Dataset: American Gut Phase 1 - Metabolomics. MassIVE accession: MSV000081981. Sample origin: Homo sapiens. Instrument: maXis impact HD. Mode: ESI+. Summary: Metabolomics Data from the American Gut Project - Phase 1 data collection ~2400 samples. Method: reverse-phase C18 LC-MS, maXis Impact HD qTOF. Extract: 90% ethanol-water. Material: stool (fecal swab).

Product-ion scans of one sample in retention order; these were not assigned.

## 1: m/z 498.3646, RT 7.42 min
       m/e     Height
---------------------
   89.0595         80
  221.1398         47
  239.2401         58
  283.2628       1000
  284.2640        226
  492.3326         46
  496.3352         54

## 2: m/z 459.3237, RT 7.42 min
       m/e     Height
---------------------
   83.0867         47
   89.0593        120
  111.0775         51
  133.0854        287
  155.0969         43
  177.1112         73
  199.1247         47
  283.2632       1000
  284.2647        172
  457.3553        136

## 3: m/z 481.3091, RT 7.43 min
       m/e     Height
---------------------
   87.0450         39
   89.0602        130
  133.0874        169
  166.0909         52
  177.1123         60
  239.2383         59
  283.2634        854
  284.2661        127
  285.2691         38
  481.3072       1000

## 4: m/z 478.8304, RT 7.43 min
       m/e     Height
---------------------
   89.0594         88
  133.0877        157
  283.2628       1000
  284.2666        176

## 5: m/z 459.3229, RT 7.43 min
       m/e     Height
---------------------
   85.1020         41
   89.0600        257
  133.0875        153
  155.0988         44
  177.1115        143
  221.1387         67
  239.2372         86
  240.2378         41
  283.2633       1000
  284.2670        264
  457.3518        145

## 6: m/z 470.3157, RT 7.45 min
       m/e     Height
---------------------
   85.1028         96
   89.0592        166
   93.0682         85
   95.0837         86
  118.0892         54
  133.0888         61
  144.0818         53
  177.1082        103
  188.1003         79
  203.1797         46
  239.2373         99
  283.2640       1000
  284.2697        238
  333.6535         63
  348.1988         47
  357.2870         61
  408.0252         54
  467.2937         75

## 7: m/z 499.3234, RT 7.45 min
       m/e     Height
---------------------
   89.0601         76
  177.1089         66
  188.1055         45
  210.1122         47
  239.2408         75
  283.2638       1000
  284.2695        142
  307.2247         44
  373.2208         55
  492.3276         77
  497.3324         80
  499.3236        745

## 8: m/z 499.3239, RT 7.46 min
       m/e     Height
---------------------
   89.0606         60
  117.0919         32
  133.0843         72
  139.1454         29
  171.1424         31
  188.1049         29
  219.2174         29
  239.2371         95
  261.2580         33
  283.2636        679
  284.2664        150
  327.2890         29
  492.3284        134
  492.8350         74
  497.3428         71
  499.3229       1000

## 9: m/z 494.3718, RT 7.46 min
       m/e     Height
---------------------
   79.0591         69
   89.0585         56
  143.0151         45
  166.0891         48
  255.2336       1000
  256.2357        217
  258.2393        103
  283.1719         67
  283.2625        585
  284.2679        113
  285.2702         57
  352.7798         50
  360.2480         48
  371.3219         51
  373.2654         47
  449.3430         75
  492.3747         47
  494.3663        141

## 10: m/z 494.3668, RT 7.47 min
       m/e     Height
---------------------
   87.0497         49
   89.0573        103
   95.0853         45
  103.0436         51
  157.1032         58
  159.1131         55
  164.1497         55
  187.9751         43
  197.7977         46
  255.2338       1000
  256.2417        148
  283.2619         68
  308.2701         45
  310.2778         54
  345.1628         58
  347.7268         69
  363.1741         46
  494.3719        189

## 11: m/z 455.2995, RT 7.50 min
       m/e     Height
---------------------
   98.9888         73
  103.9871        114
  147.1174        131
  174.1092         63
  175.0791         73
  184.2122         87
  191.0991         53
  205.1593         92
  218.0932         95
  219.0339         63
  219.1573         83
  255.2351         58
  257.2488         70
  275.2123         92
  409.3354        129
  431.2438         56
  453.3180        102
  455.3002       1000

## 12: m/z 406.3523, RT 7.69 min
       m/e     Height
---------------------
  283.2635       1000
  284.2672        164
  389.3286        105

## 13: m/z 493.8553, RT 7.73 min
       m/e     Height
---------------------
   89.0598         69
   97.1026         70
  124.0825         47
  283.2643       1000
  284.2651        166
  310.2776         47
  362.7216         57
  477.3637        150
  478.3805         52
  485.3405         44

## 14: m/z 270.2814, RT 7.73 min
       m/e     Height
---------------------
  109.0952         38
  115.0300         30
  133.1028         61
  164.0790         54
  210.1068         54
  270.2812       1000

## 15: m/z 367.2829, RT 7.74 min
       m/e     Height
---------------------
   83.0866         46
   97.1036         45
  147.1139         46
  148.9577         63
  165.0007         46
  179.9989         50
  196.9926         45
  201.1604         43
  225.0227         55
  287.2610         40
  290.3114         53
  331.2424         51
  348.2573         55
  351.3623         41
  365.1284         46
  365.1772         75
  365.2999         46
  367.2807       1000

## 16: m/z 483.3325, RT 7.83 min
       m/e     Height
---------------------
  481.2971         46
  481.3505       1000
  483.3287        147

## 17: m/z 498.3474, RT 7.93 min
       m/e     Height
---------------------
   89.0611        320
  123.1154         52
  133.0649         44
  133.0842        208
  134.0876         56
  155.0989         54
  177.1133         60
  311.2525         51
  311.2950       1000
  312.2959        288
  425.2770         41
  459.4024         41
  495.3279        258
  495.8281        152
  496.3255         67
  498.3482        213

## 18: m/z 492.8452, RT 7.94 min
       m/e     Height
---------------------
   81.0715         58
   89.0619        128
  133.0870        153
  155.0990         49
  171.1389         71
  177.1111         56
  200.1706         41
  221.1369         78
  227.2028         51
  267.2717         99
  283.2661         55
  297.2752         90
  311.2937       1000
  312.2961        166
  353.2339         49

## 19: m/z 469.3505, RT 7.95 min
       m/e     Height
---------------------
   89.0614         90
  126.0220        101
  137.1317         67
  171.1426         72
  180.1765         47
  182.0991         55
  203.1764         55
  227.2011         50
  229.1985         57
  289.2918         82
  311.2728         45
  392.7663         72
  415.3895         52
  432.3252         45
  466.3060         95
  466.5305         80
  467.3077         80
  469.3465       1000

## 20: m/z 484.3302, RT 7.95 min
       m/e     Height
---------------------
  133.0847        139
  147.0684         59
  166.0932        123
  171.1410         89
  173.1327         53
  177.1120         60
  227.2090         53
  235.1167         62
  247.9426         59
  268.2753         62
  311.2947       1000
  312.3029        229
  313.2792        132
  340.2056         64
  377.2144        100
  481.2557         62
  481.3193         52
  481.3515        116

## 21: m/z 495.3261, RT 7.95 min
       m/e     Height
---------------------
   89.0596        130
  133.0853        172
  177.1128        116
  221.1385         71
  267.2654         56
  311.2949       1000
  312.2995        262
  495.3233        904

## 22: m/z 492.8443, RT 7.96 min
       m/e     Height
---------------------
  133.0859        143
  171.1397         77
  177.1112         47
  199.1723         99
  267.2704         56
  311.2946       1000
  312.2966        245
  484.3331         46

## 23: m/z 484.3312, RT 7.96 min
       m/e     Height
---------------------
   85.1038         60
   89.0615        118
  133.0864         63
  144.0770         60
  172.1386         41
  177.1114         50
  227.1971         60
  232.1292         69
  247.1696         44
  267.2646         53
  268.2608         42
  311.2939       1000
  312.2981        297
  313.2741         45
  443.3775         42
  482.3557         76

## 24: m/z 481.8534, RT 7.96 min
       m/e     Height
---------------------
   86.1018         42
   87.0456         44
   89.0595        158
  133.0907        180
  177.1121         83
  210.1142         61
  227.2028         77
  239.1484         48
  287.8716         48
  311.2950       1000
  312.2981        266
  347.2024         60
  386.0683         44
  463.3387         54
  463.3959        109
  464.3971         42
  479.3313         87
  480.3091         74

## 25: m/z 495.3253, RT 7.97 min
       m/e     Height
---------------------
   87.0454         31
   89.0600        144
  131.0701         30
  133.0853        129
  146.0934         27
  177.1118        106
  311.2945        621
  312.2992        214
  495.3237       1000

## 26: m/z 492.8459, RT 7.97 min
       m/e     Height
---------------------
   89.0607        137
   95.0862         51
  133.0868         46
  171.1354         46
  177.1115         67
  221.1397         59
  227.2022         42
  267.2641         68
  297.2745         46
  311.2953       1000
  312.2983        203
  313.2986         58

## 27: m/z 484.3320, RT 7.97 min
       m/e     Height
---------------------
   85.1013         65
   95.0842        135
  109.0985         49
  115.0787         44
  133.0893         69
  177.1101         92
  185.1383         59
  203.1631         84
  210.1179         94
  227.1960         42
  232.1290         76
  261.2457         44
  311.2931       1000
  312.2982        210
  377.2127         54
  464.3912         81
  481.3480         46
  482.3479         51

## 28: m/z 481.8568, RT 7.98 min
       m/e     Height
---------------------
   85.1025         86
   89.0602        115
  109.1017         43
  133.0868        117
  177.1135        108
  199.1270         43
  267.2647         70
  311.2947       1000
  312.3008        110
  463.3999        102
  479.2959         43

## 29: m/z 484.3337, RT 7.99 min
       m/e     Height
---------------------
   89.0604         88
   97.1025         54
  123.1185         51
  151.1474         49
  166.0895         46
  177.1079         46
  228.9986         42
  267.2733         52
  311.2940       1000
  312.2961        319
  313.2867         58
  464.3961         61

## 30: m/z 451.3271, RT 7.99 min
       m/e     Height
---------------------
   85.0994        103
   89.0593        314
   90.0637         99
   95.0843         41
  109.1008         41
  133.0870        324
  135.0801         42
  171.1374        131
  177.1112        192
  180.1710         46
  183.1760         50
  199.1320         48
  221.1461         57
  267.2643         95
  311.2950       1000
  312.2953        148
  415.2604         48
  436.3625         58

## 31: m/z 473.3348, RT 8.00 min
       m/e     Height
---------------------
   87.0450         50
   89.0612        155
  133.0860        387
  177.1138        230
  221.1353         62
  265.1650         45
  267.2754         43
  309.1897         40
  309.2715         42
  311.2940       1000
  312.2957        323
  471.3275         47

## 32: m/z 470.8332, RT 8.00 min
       m/e     Height
---------------------
   89.0598        297
   96.0903         45
  117.0883         41
  131.0766         67
  133.0840        149
  137.1138         45
  147.1159         41
  149.1403         48
  171.1374         46
  174.0701         46
  177.1105         57
  223.1587         45
  227.2045         67
  311.2955       1000
  312.2980        180
  353.3503         45
  397.2388         72

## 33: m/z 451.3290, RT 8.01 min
       m/e     Height
---------------------
   89.0618        353
  133.0852        206
  134.0887         65
  177.1126         83
  183.1050         40
  221.1348         52
  265.1673         53
  267.2663         85
  311.2961       1000
  312.2558         40
  312.2975        142
  426.3419         44
  434.3046         41
  443.3120         41
  449.4045         59

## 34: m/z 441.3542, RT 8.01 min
       m/e     Height
---------------------
  109.1021         49
  111.0445         31
  138.0559         30
  150.1373         76
  160.1223         39
  170.0949         30
  175.0963         36
  178.1623         33
  215.1744         30
  261.1733         31
  261.2338         34
  263.1152         44
  311.2916        132
  410.9312         57
  432.7646         37
  438.5041         80
  439.3622         83
  441.3518       1000

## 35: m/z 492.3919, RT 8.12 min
       m/e     Height
---------------------
   89.0601         40
  103.0392         40
  109.1031         54
  128.1517         57
  137.0579         49
  163.0984         90
  209.1042         49
  284.2675         57
  311.2942       1000
  312.3012        197
  313.2931         50
  369.3090         70
  444.1960         49
  452.4232         40
  457.3556         47
  492.3894         75

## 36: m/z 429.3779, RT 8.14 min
       m/e     Height
---------------------
   87.0341         81
  164.9840         75
  165.0923        705
  166.0943        175
  205.1269        140
  206.1362         78
  214.9875         97
  232.2103        104
  283.1388         71
  295.2155         97
  311.2332         58
  311.2981       1000
  332.0986         52
  409.3501         84
  427.3066        175
  427.3656         58
  429.3814         91

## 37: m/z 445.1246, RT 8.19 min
       m/e     Height
---------------------
   81.0690        116
   95.0505         96
  118.0949         85
  139.0742         99
  149.0997        160
  165.0936       1000
  167.0566         92
  197.1581         96
  203.1045        123
  205.1239        157
  231.1376        184
  257.1916         89
  311.2868        160
  399.3336        109
  427.3661        232
  428.3688        133
  442.3046         96
  443.2936         96

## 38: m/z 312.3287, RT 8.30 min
       m/e     Height
---------------------
   93.0368         73
   97.1030         58
  111.1180         52
  125.0977         67
  151.1453         63
  159.0761         67
  236.8794         54
  239.1539         44
  248.2421         48
  253.2024         50
  267.0267         52
  270.2783         48
  310.3105         48
  312.3257       1000

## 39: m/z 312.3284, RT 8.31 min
       m/e     Height
---------------------
   81.0714         59
  137.1306         44
  184.8348         46
  184.8886         33
  201.1615         44
  229.2032         50
  249.1886         59
  252.2701         33
  256.2707         79
  268.0931         52
  270.2721        100
  293.2854         50
  310.2437         31
  312.3277       1000

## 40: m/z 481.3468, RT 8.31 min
       m/e     Height
---------------------
  165.1067         95
  175.0943         81
  207.1230         66
  227.1931         78
  242.9654         58
  255.1706        104
  311.2935        208
  312.3004        150
  326.2549         78
  340.2049         95
  435.2986         84
  441.2391         84
  478.3271         66
  479.2604         69
  479.3402        584
  479.4811        104
  479.5467         69
  481.3481       1000

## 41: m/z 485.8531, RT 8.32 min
       m/e     Height
---------------------
   89.0613        100
  124.0823         63
  125.1329         46
  144.0767         53
  151.1494         62
  166.0888         63
  177.1078         42
  227.1985         81
  276.1543         67
  341.2855         47
  348.7338         62
  351.1972        128
  359.2442         49
  441.3192         44
  466.3922         46
  477.3413         76
  482.2619         56
  483.3695       1000

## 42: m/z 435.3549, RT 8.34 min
       m/e     Height
---------------------
   85.1007         73
   98.9835       1000
  116.9954         84
  137.1333        102
  145.1026         87
  150.0846         81
  157.1220         81
  174.9951        108
  177.1071         58
  185.0974         81
  194.9940        140
  197.0099         61
  201.0895        102
  280.0091         61
  281.1051        108
  286.2823         67
  311.2957        244
  416.2675        110

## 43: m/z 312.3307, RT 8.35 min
       m/e     Height
---------------------
   88.0740        941
  125.1307        794
  138.0780        529
  139.1116        529
  145.1043        588
  158.0934        588
  209.1528       1000
  220.1369        823
  253.1622        559
  276.2712        500
  278.1121        735
  279.3356        500
  310.3078        882

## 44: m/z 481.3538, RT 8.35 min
       m/e     Height
---------------------
   87.0428        127
   89.0586         65
  133.0885         78
  155.1452         86
  177.1175         94
  194.1188         73
  227.2073        102
  283.2648        132
  312.2689         76
  313.2779         67
  337.8352         81
  398.7331         89
  406.3720         81
  463.2735         76
  478.4258        105
  479.1910         81
  479.3338        251
  481.3489       1000

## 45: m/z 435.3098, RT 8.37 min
       m/e     Height
---------------------
   98.9834       1000
  113.1312         50
  116.9938         66
  140.1496         43
  319.2669         46
  339.2644         42
  419.3624         46
  433.2990        107

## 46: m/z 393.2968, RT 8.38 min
       m/e     Height
---------------------
  109.0991         62
  149.0273        186
  159.1152         69
  195.1580         52
  281.1619         54
  285.2570         64
  299.1939         62
  377.3174         64
  391.2989         89
  393.2998       1000

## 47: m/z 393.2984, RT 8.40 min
       m/e     Height
---------------------
   89.0580         35
  109.1025         79
  113.1289         28
  149.0243        415
  150.0286         39
  165.0690         41
  167.0313         41
  173.0999         36
  227.1874         28
  268.0985         32
  280.9188         38
  281.1718         69
  322.2971         38
  391.1649         58
  391.2888         96
  393.2948       1000

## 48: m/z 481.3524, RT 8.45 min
       m/e     Height
---------------------
   87.0426         44
   95.0854         38
  115.0739         36
  133.0986         55
  187.1206         53
  227.1943         31
  244.1920         53
  279.2377         44
  425.3644         35
  447.1522         47
  461.3834         38
  465.3461         44
  467.4915         33
  475.1518         36
  481.3520       1000

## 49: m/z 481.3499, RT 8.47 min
       m/e     Height
---------------------
   89.0602         25
  173.1372         47
  175.0718         31
  185.1003         30
  227.1961         38
  243.8554         47
  255.2308         30
  283.1688         50
  311.3048         50
  313.2679         75
  338.2702         36
  363.3168         31
  445.1259         31
  465.3926         33
  479.3078         55
  479.3842         36
  479.5405         34
  481.3482       1000

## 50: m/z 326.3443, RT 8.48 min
       m/e     Height
---------------------
   75.0649         71
  117.0717         47
  125.0664         51
  156.1385         67
  203.0991         40
  243.2129         75
  263.1607         36
  280.2325         57
  284.2943        486
  285.2996        146
  286.3082         45
  307.2389         36
  308.3304         49
  324.3241         43
  324.3544         34
  326.3414       1000

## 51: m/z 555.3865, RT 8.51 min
       m/e     Height
---------------------
  131.0855          7
  133.0855          9
  201.1701          5
  311.2906          8
  312.2932          7
  313.3058          6
  314.3073          5
  535.4594         20
  536.4597         10
  540.3521          5
  552.4783          9
  553.3368         10
  553.4138         20
  553.4987          6
  555.3870       1000

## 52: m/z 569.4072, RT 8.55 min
       m/e     Height
---------------------
   99.0793         52
  115.1102         69
  117.0917         59
  173.1539         89
  174.1546         50
  177.1648         38
  185.1350         46
  202.1465         41
  214.1540         58
  227.2014         38
  231.2025         77
  275.1152         46
  282.2706         56
  311.2879         67
  346.9176         43
  566.4094         61
  566.5657         70
  569.4030       1000

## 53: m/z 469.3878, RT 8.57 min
       m/e     Height
---------------------
  191.1740         21
  228.2317         16
  248.0912         16
  259.2104         15
  330.1732         12
  384.9707         12
  442.2464         16
  465.1414         12
  466.3105         13
  466.4112         11
  466.5399         14
  467.1717         11
  467.3351        260
  469.3848       1000

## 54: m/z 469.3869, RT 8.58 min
       m/e     Height
---------------------
  121.0959         11
  123.1229         12
  126.0232         12
  132.0888         11
  177.1280         12
  341.2955         13
  348.3098         13
  441.3590         16
  451.3369         16
  452.3276         12
  466.3108         26
  466.5417         22
  467.3362        272
  467.5071         11
  467.5698         11
  469.3851       1000

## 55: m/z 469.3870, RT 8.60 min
       m/e     Height
---------------------
  179.1165         13
  187.1472         14
  231.2128         12
  284.8205         13
  287.2678         12
  299.2567         21
  313.2698         15
  341.2801         14
  449.4078         12
  453.3793         15
  466.2934         49
  466.5333         49
  467.3360        297
  467.5004         22
  467.6770         14
  469.3870       1000

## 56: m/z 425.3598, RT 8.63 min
       m/e     Height
---------------------
  107.0818         45
  123.1161         45
  133.0836         37
  139.1108         31
  169.0938         42
  185.1364         32
  193.1003         31
  229.1896         39
  247.1344         31
  326.2953         32
  349.1850         28
  366.2978         34
  381.3209         42
  407.3623         29
  425.3604       1000

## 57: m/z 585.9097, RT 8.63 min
       m/e     Height
---------------------
   81.0684         75
  117.0555         64
  133.0872         78
  146.0999         60
  149.1383         67
  183.1723        102
  205.1558         62
  221.1277         64
  227.2015       1000
  228.2037        256
  267.2455         77
  311.2945         77
  323.2043         69
  341.2788         60
  359.2907         55
  558.0062         82
  583.5389         90
  585.9133        198

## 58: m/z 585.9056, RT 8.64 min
       m/e     Height
---------------------
   81.0694         90
   95.0855         50
  109.1035         54
  117.0575         84
  117.0904         48
  131.0715         61
  133.0827         44
  177.1116         45
  199.1648         45
  227.1999       1000
  228.2010         73
  255.2308         46
  558.0214         74
  582.9052        137
  583.4332         70
  583.9103         50
  583.9406         65
  585.9100        145

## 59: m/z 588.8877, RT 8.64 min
       m/e     Height
---------------------
  200.1785         50
  227.2013       1000
  228.2045        141
  309.2773         50
  310.3021         55
  311.2932         54
  323.2236         53
  334.2415         69
  366.2660         43
  558.0193         46
  585.4451         89
  585.9128        273
  586.4227        210
  586.9101         84
  588.8921        317

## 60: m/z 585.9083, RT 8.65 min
       m/e     Height
---------------------
  121.1025         50
  130.0784         43
  183.1747         80
  227.2021       1000
  228.2046        116
  229.2115         44
  255.2429         56
  256.2364         73
  283.2616         57
  309.2846         42
  359.2937         86
  558.0165         74
  583.4183        102
  583.5379         44
  583.5659         61
  583.9367         61
  584.4072         72
  585.9023        211

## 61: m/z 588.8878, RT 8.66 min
       m/e     Height
---------------------
   95.0859         84
  133.0858         58
  175.1010         49
  175.1330         67
  199.1652         46
  206.1408         49
  227.1995       1000
  228.2043        212
  310.2824         49
  310.3164         48
  311.2973        109
  348.2528         50
  352.2522         57
  585.9085        164
  586.0494        100
  586.4128        190
  586.9186         72
  588.8851        362

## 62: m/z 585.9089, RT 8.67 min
       m/e     Height
---------------------
  137.1325         50
  177.1199         53
  227.2010       1000
  228.2029        136
  229.2070         47
  255.2278         69
  309.2788         44
  345.2299         57
  558.0132         47
  583.4235         97
  583.5471         82
  585.9072        164

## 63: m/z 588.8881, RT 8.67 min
       m/e     Height
---------------------
  183.1702         86
  189.0766         55
  199.1711         66
  227.2013       1000
  228.2023        218
  255.2314         98
  310.3095         86
  311.2916         59
  323.7225         52
  327.3372         60
  334.2457         62
  346.2329         52
  578.4034         61
  585.9105        280
  586.0441        139
  586.4109        110
  586.9155         77
  588.8904        821

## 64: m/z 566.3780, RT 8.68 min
       m/e     Height
---------------------
   89.0602         59
  117.0969         40
  227.2007        686
  228.2055         97
  244.1687         44
  255.2314         94
  282.2822        210
  309.1907         46
  309.3305         71
  310.3087        121
  311.2978        168
  312.3021         55
  563.3548         43
  563.8962        139
  564.3967        248
  564.4424         48
  564.5380         68
  566.3744       1000

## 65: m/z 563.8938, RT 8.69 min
       m/e     Height
---------------------
   83.0875         86
  155.1098         70
  183.1792         63
  195.1784        111
  199.1726         83
  227.1734        163
  227.2011       1000
  228.2030        115
  279.1876         66
  281.2768         66
  282.2812        243
  310.3110        145
  311.2979        231
  543.4694         70
  561.3271        208
  561.4951         78
  562.3324         66
  563.8932        291

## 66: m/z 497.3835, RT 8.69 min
       m/e     Height
---------------------
   87.0458         50
   98.9831        107
   99.1199         26
  119.0898         27
  175.1291         31
  205.1776         35
  219.1761         35
  240.2638         34
  268.1684         33
  313.3066         24
  336.3722         73
  346.2884         33
  377.1960         26
  469.3441         40
  480.2560         35
  482.4494         65
  494.5695         46
  497.3803       1000

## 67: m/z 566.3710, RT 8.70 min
       m/e     Height
---------------------
  183.1730         44
  227.2015        914
  228.2024        102
  282.2777        141
  284.2702         43
  284.2949         43
  298.2741         39
  310.3081        150
  311.2913         58
  563.8979        177
  564.3957         53
  564.4603         38
  564.5272         40
  566.3732       1000

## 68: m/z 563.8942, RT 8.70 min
       m/e     Height
---------------------
  183.1756         86
  197.1540         56
  199.1484         56
  199.1691        150
  227.2014       1000
  228.2070        274
  255.2289         64
  282.2838         84
  283.2660         73
  283.2867         63
  310.3064        128
  311.2963         61
  327.3368         54
  515.3180         60
  545.4784         81
  561.3346        227
  562.3320         56
  563.8897        223

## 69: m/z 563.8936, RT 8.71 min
       m/e     Height
---------------------
   81.0732         93
  119.0853         60
  133.0878         91
  144.0765         59
  183.1755        108
  199.1734         86
  227.2013       1000
  228.2069        291
  280.2679         59
  282.2798        108
  283.2715         93
  298.2719         81
  310.3126        117
  311.2897        103
  561.3248        210
  561.4952        102
  562.3311        122
  563.9005        312

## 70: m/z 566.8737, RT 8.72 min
       m/e     Height
---------------------
   93.0738         72
  171.1395        147
  177.1077         71
  227.2025       1000
  228.2020         71
  232.1927         64
  280.2665         86
  281.2931         91
  282.2806        210
  283.2286         64
  283.2776        129
  310.3225        102
  311.3057        152
  546.5089         65
  563.8956        155
  564.4076        229
  564.8957        191
  566.8707        748

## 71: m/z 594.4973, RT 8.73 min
       m/e     Height
---------------------
  115.1087         55
  117.0907        116
  133.0853         95
  199.1697        842
  227.2006        783
  228.2044        136
  310.3106        190
  311.2967        182
  312.2931         56
  327.3369         72
  339.3257       1000
  340.3313        279
  341.3325         82
  576.4623         55
  577.4616        221
  578.4689         87
  592.4805        373
  594.4935        335

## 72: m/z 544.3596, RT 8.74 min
       m/e     Height
---------------------
   81.0679         58
  137.1026         69
  142.0245         71
  204.0067         63
  225.1397         58
  227.2020        812
  228.1999         69
  244.1694         60
  255.2312         62
  263.0841         58
  270.9063         58
  283.2715         89
  311.3008        114
  409.2569         58
  444.7703         63
  541.3667        199
  542.5434         76
  544.3613       1000

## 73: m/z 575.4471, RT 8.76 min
       m/e     Height
---------------------
  117.0916        106
  161.1342        134
  171.1408        152
  199.1701        705
  200.1737         86
  227.2014       1000
  228.2118         82
  255.2294        153
  256.2322         68
  311.2915         94
  334.2445        101
  339.3238        121
  352.2488        100
  557.4551        167
  557.4919         78
  558.4686        114
  572.0391         68
  572.4174         61

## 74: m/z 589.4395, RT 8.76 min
       m/e     Height
---------------------
   87.0426         53
  115.1117         80
  117.0891        118
  171.1373        298
  173.1578         66
  199.1692        897
  200.1740         90
  227.2014       1000
  233.1759        103
  255.2314        306
  310.3115        108
  575.4491         44
  586.0515         60
  587.4194         49
